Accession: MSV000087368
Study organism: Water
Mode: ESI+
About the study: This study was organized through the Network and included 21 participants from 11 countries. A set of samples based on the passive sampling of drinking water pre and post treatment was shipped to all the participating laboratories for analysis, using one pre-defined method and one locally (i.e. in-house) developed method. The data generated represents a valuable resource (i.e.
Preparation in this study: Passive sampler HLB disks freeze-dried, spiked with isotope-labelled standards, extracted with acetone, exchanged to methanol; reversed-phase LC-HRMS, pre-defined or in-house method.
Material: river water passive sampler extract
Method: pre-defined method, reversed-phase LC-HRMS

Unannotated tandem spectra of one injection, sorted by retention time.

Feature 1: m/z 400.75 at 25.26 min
399.187[68]
399.178[69]
399.167[41]
395.292[50]
385.292[48]
383.332[45]
327.080[65]
327.073[85]
311.301[50]
311.294[100]
311.286[75]
283.266[87]
283.261[91]
283.256[77]
184.887[53]
180.898[41]
180.893[56]
164.919[65]
164.915[53]
133.098[43]
109.098[58]
95.083[48]

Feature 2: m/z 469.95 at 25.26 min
459.173[68]
457.340[75]
457.328[78]
455.268[34]
444.185[36]
443.336[46]
443.321[59]
443.206[66]
443.179[100]
439.204[56]
387.113[64]
383.129[35]
327.080[41]
184.885[35]
164.919[81]
57.068[39]

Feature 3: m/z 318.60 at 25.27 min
313.366[24]
313.356[18]
313.323[28]
312.350[87]
312.325[69]
312.159[10]
311.291[25]
311.180[13]
311.160[32]
232.076[11]
162.097[13]
161.094[100]
135.041[55]
109.100[15]
98.985[13]
95.084[11]
81.068[10]
71.082[10]
69.067[11]
67.053[12]
60.078[12]
57.067[25]

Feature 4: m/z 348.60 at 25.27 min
340.398[24]
340.390[30]
340.380[17]
328.079[15]
327.967[14]
327.076[34]
327.068[25]
326.969[17]
326.964[20]
326.956[23]
291.116[35]
291.112[47]
291.107[30]
236.055[16]
235.049[100]
210.117[18]
210.107[52]
192.099[14]
164.915[14]
95.084[13]
69.067[15]
57.069[42]

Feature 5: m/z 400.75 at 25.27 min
399.179[85]
399.170[69]
385.298[45]
385.289[61]
385.278[48]
383.322[44]
373.239[49]
369.136[50]
327.081[89]
327.076[66]
311.294[93]
311.289[85]
311.284[55]
283.261[100]
215.126[49]
184.889[73]
184.883[60]
164.917[90]
109.101[58]
109.098[64]
95.083[47]
57.069[74]

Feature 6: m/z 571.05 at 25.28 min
555.302[44]
555.296[40]
555.223[36]
547.355[37]
547.237[46]
547.227[63]
533.269[36]
533.256[34]
533.240[37]
531.258[43]
531.242[59]
531.235[41]
500.238[58]
499.246[59]
371.226[39]
327.200[48]
177.110[41]
164.923[45]
164.919[56]
133.082[100]
89.060[43]
89.057[45]

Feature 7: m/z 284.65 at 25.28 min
282.282[32]
279.090[41]
279.085[28]
266.996[26]
266.987[23]
250.963[23]
235.056[40]
235.049[57]
201.052[25]
201.044[49]
141.007[25]
95.083[22]
95.050[52]
95.046[53]
88.077[22]
81.069[29]
81.066[28]
71.086[28]
71.083[50]
57.073[29]
57.068[100]
55.052[23]

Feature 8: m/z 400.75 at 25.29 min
399.182[54]
399.173[72]
387.245[59]
385.284[53]
385.237[43]
327.096[44]
327.083[71]
327.073[100]
327.065[43]
311.294[75]
311.289[67]
283.271[64]
283.266[94]
283.261[75]
184.889[48]
184.885[78]
164.919[90]
164.915[69]
109.101[80]
109.098[67]
57.069[49]
55.052[45]

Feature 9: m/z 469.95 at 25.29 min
459.182[73]
458.353[41]
457.328[73]
444.188[50]
443.324[52]
443.203[100]
443.177[85]
441.290[42]
439.211[42]
439.190[39]
387.116[68]
184.885[37]
164.919[62]
57.068[42]

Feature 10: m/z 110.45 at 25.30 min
93.043[25]
91.053[86]
81.068[23]
80.972[49]
79.052[69]
77.037[74]
69.068[22]
69.044[16]
67.053[94]
66.033[13]
65.037[59]
64.926[26]
62.927[100]
59.073[16]
59.071[14]
58.064[52]
57.069[12]
57.031[13]
55.053[96]
55.017[12]
53.037[15]
51.022[34]

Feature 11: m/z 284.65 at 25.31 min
279.097[26]
279.090[30]
279.086[29]
266.999[32]
250.968[28]
235.058[36]
235.049[49]
235.043[32]
201.046[39]
201.040[48]
121.097[22]
95.050[23]
95.044[30]
89.057[24]
88.074[24]
83.084[28]
81.071[22]
69.071[28]
69.068[30]
69.066[31]
57.068[100]
55.053[37]

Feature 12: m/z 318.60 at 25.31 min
313.371[18]
313.361[15]
313.341[16]
313.333[25]
313.326[28]
313.321[15]
312.363[55]
312.355[76]
312.350[67]
312.338[63]
312.333[69]
312.328[74]
312.323[86]
312.318[37]
311.294[33]
311.289[21]
311.160[33]
311.156[15]
161.094[100]
135.041[79]
109.098[19]
57.068[20]

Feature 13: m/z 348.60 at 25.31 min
340.395[32]
340.390[29]
340.385[23]
328.960[15]
327.084[39]
327.076[38]
326.974[22]
326.969[25]
326.962[38]
326.957[22]
291.124[29]
291.117[52]
291.112[60]
236.053[14]
235.051[100]
210.117[25]
210.111[44]
210.105[47]
192.101[16]
184.886[16]
69.068[16]
57.068[48]

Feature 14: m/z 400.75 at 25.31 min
399.182[48]
399.176[79]
387.257[63]
387.249[100]
387.243[96]
386.293[39]
383.330[48]
369.128[46]
327.084[55]
327.073[81]
311.302[68]
311.294[66]
311.287[68]
283.266[87]
283.262[70]
184.887[45]
164.917[73]
109.100[48]
109.097[61]
95.085[68]
81.068[51]
57.068[51]

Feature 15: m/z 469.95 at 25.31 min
465.313[49]
459.174[89]
457.329[94]
444.176[39]
443.337[83]
443.201[91]
443.180[100]
439.205[78]
387.113[92]
383.141[44]
327.084[46]
200.859[38]
184.887[56]
164.919[66]
57.068[42]

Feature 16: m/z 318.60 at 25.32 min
313.365[15]
313.331[18]
312.380[8]
312.360[52]
312.350[46]
312.325[100]
312.161[8]
311.294[31]
311.163[29]
232.076[10]
177.052[9]
162.095[12]
161.094[76]
153.067[9]
135.042[52]
133.084[8]
121.099[10]
109.098[10]
71.083[12]
69.067[14]
60.078[10]
57.068[34]

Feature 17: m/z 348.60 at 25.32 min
340.400[18]
340.387[31]
327.081[28]
327.076[26]
327.070[20]
326.974[24]
326.964[33]
326.956[18]
291.116[58]
291.112[49]
291.107[21]
291.102[16]
235.056[85]
235.049[100]
210.113[37]
210.109[47]
203.049[15]
109.100[15]
95.083[16]
95.047[20]
57.068[46]
55.052[16]

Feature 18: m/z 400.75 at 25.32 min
399.182[52]
399.173[81]
387.262[40]
387.254[100]
387.248[98]
387.243[87]
383.324[51]
369.131[54]
327.086[57]
327.081[63]
327.073[57]
311.296[83]
311.289[51]
283.266[80]
283.254[52]
184.889[50]
164.921[74]
164.915[41]
109.101[45]
109.098[58]
95.083[46]
57.066[39]

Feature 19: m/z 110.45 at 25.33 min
103.955[16]
93.046[28]
93.043[32]
91.053[82]
81.067[22]
80.975[36]
80.971[47]
79.052[60]
77.037[85]
69.069[21]
69.067[21]
67.053[89]
65.037[76]
64.925[23]
62.927[97]
58.064[59]
58.062[42]
55.053[100]
55.049[24]
55.016[19]
53.037[20]
51.022[39]

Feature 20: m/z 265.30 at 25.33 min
257.269[15]
257.262[16]
256.290[7]
256.279[14]
256.263[100]
256.259[88]
158.155[6]
121.100[7]
121.097[6]
116.103[7]
102.093[9]
102.088[10]
93.069[5]
88.074[12]
88.071[10]
81.068[7]
74.057[7]
71.087[6]
71.085[10]
71.082[10]
57.068[32]
55.052[8]

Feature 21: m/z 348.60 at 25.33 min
340.390[36]
327.083[26]
327.076[49]
326.969[20]
326.964[17]
326.959[20]
291.114[49]
291.107[29]
235.051[100]
235.047[74]
210.115[22]
210.109[66]
98.983[27]
98.981[28]
95.083[17]
89.056[20]
81.067[26]
73.045[18]
69.069[19]
69.067[18]
57.068[68]
57.066[33]

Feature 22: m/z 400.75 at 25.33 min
399.179[39]
388.252[33]
387.251[96]
387.245[100]
387.232[33]
383.335[30]
371.216[30]
327.091[31]
327.083[42]
327.078[78]
327.070[43]
311.296[44]
283.271[35]
283.266[70]
283.254[63]
184.885[32]
164.924[41]
164.919[55]
109.100[45]
109.097[35]
81.067[30]
57.069[48]

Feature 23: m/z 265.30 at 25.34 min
257.269[19]
257.264[15]
257.260[9]
256.288[5]
256.281[7]
256.261[100]
121.099[5]
116.105[4]
109.097[4]
102.093[5]
102.088[13]
95.083[7]
88.077[11]
88.074[12]
81.068[5]
74.059[9]
71.085[8]
71.081[5]
69.067[7]
57.068[26]
55.054[5]
55.052[5]

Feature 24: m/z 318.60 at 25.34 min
313.363[23]
313.356[15]
313.331[23]
313.326[18]
312.365[50]
312.360[57]
312.350[54]
312.340[58]
312.335[52]
312.330[66]
312.325[67]
312.320[53]
311.304[13]
311.299[21]
311.289[38]
311.170[18]
311.160[21]
162.097[16]
161.100[39]
161.094[100]
135.042[62]
57.069[18]

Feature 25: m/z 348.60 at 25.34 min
340.398[17]
340.393[29]
328.942[16]
327.967[17]
327.083[19]
327.076[23]
327.071[16]
326.974[21]
326.964[46]
326.956[31]
291.119[34]
291.114[54]
291.107[32]
235.062[20]
235.051[100]
210.121[16]
210.115[24]
210.109[51]
203.051[20]
192.101[21]
97.099[18]
57.068[36]

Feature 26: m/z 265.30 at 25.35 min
257.269[18]
256.281[11]
256.261[100]
241.062[5]
158.152[5]
116.102[5]
109.098[5]
107.083[5]
102.088[10]
95.084[5]
91.051[5]
88.074[13]
81.069[9]
74.056[5]
71.083[9]
69.068[11]
67.051[5]
57.073[12]
57.070[21]
57.068[26]
55.056[5]
55.052[6]

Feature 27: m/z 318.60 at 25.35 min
313.363[22]
313.336[24]
313.328[26]
313.318[15]
312.362[88]
312.357[87]
312.348[53]
312.343[38]
312.335[67]
312.325[97]
312.318[66]
311.296[32]
311.294[32]
311.165[36]
311.155[18]
232.071[16]
162.095[18]
161.094[100]
135.052[16]
135.041[72]
109.100[15]
57.069[29]

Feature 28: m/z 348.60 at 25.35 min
340.395[52]
340.390[45]
340.385[25]
338.344[25]
327.970[24]
327.083[30]
327.078[46]
327.071[36]
326.966[39]
326.961[45]
291.117[38]
291.112[35]
236.051[18]
235.051[100]
210.113[57]
210.107[77]
149.026[22]
109.100[22]
98.983[31]
98.981[38]
95.047[22]
57.069[60]

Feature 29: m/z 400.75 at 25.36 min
399.187[28]
399.179[36]
387.259[32]
387.251[90]
387.246[100]
387.237[54]
327.083[44]
327.073[49]
311.296[42]
311.287[42]
283.268[47]
283.264[53]
283.259[51]
283.252[32]
184.887[23]
164.923[25]
164.915[31]
109.100[47]
81.068[36]
71.082[26]
67.052[23]
57.068[28]

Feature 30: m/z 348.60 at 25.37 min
340.392[43]
328.965[23]
328.957[25]
327.965[33]
327.960[21]
327.086[28]
327.081[35]
327.076[32]
326.971[50]
326.966[64]
326.961[55]
291.116[39]
291.112[43]
291.107[29]
235.053[79]
235.049[100]
210.107[97]
210.103[41]
164.923[22]
81.067[36]
57.069[39]
57.067[44]
